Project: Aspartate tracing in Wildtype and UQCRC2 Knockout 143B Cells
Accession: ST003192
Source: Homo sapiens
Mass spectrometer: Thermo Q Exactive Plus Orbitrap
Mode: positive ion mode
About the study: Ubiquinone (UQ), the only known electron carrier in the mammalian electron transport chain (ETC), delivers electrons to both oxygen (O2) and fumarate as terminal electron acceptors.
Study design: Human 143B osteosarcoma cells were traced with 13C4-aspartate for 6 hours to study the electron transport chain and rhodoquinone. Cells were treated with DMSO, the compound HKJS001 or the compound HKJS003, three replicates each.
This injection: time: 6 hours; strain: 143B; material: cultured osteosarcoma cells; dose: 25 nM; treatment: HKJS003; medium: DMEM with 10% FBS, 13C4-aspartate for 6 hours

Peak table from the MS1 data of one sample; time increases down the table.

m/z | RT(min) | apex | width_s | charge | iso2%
168.102 | 5.89 | 5.7e4 | 75 | - | -
355.028 | 5.89 | 5.5e4 | 13 | - | -
160.075 | 5.89 | 5.5e4 | 17 | - | -
143.073 | 5.89 | 5.1e4 | 19 | - | -
117.057 | 5.89 | 4.3e4 | 10 | - | -
200.164 | 5.89 | 4.0e4 | 12 | - | -
205.107 | 5.89 | 3.6e4 | 13 | - | -
141.102 | 5.89 | 3.1e4 | 16 | - | -
227.043 | 5.91 | 4.9e4 | 13 | - | -
304.190 | 5.91 | 4.4e4 | 31 | - | -
148.076 | 5.91 | 4.1e4 | 28 | - | -
126.066 | 5.91 | 4.0e4 | 19 | - | -
189.067 | 5.91 | 3.5e4 | 9 | - | -
174.149 | 5.91 | 2.8e4 | 9 | - | -
153.102 | 5.91 | 2.7e4 | 13 | - | -
212.127 | 5.94 | 5.6e4 | 22 | - | -
137.060 | 5.94 | 3.8e4 | 12 | - | -
172.060 | 5.96 | 2.2e5 | 17 | - | -
211.069 | 5.96 | 2.1e5 | 16 | 1 | -
242.175 | 5.96 | 5.9e4 | 36 | - | -
199.170 | 5.96 | 3.5e4 | 12 | - | -
432.279 | 5.96 | 3.4e4 | 32 | - | -
127.112 | 5.96 | 3.0e4 | 29 | - | -
215.128 | 5.96 | 2.9e4 | 17 | - | -
339.263 | 5.96 | 2.7e4 | 15 | - | -
178.086 | 5.99 | 1.3e5 | 17 | - | -
201.087 | 5.99 | 1.3e5 | 15 | - | -
129.066 | 5.99 | 8.0e4 | 26 | - | -
246.108 | 5.99 | 7.1e4 | 17 | - | -
166.107 | 5.99 | 5.2e4 | 23 | - | -
174.112 | 5.99 | 4.4e4 | 112 | - | -
151.112 | 5.99 | 4.2e4 | 16 | - | -
177.127 | 5.99 | 4.0e4 | 6 | - | -
213.054 | 5.99 | 3.8e4 | 17 | - | -
101.071 | 5.99 | 2.5e4 | 10 | - | -
88.079 | 6.01 | 6.1e4 | 22 | - | -
369.428 | 6.01 | 3.8e4 | 47 | - | -
354.035 | 6.01 | 2.7e4 | 13 | - | -
138.055 | 6.04 | 1.5e5 | 29 | - | -
364.226 | 6.04 | 4.1e4 | 17 | - | -
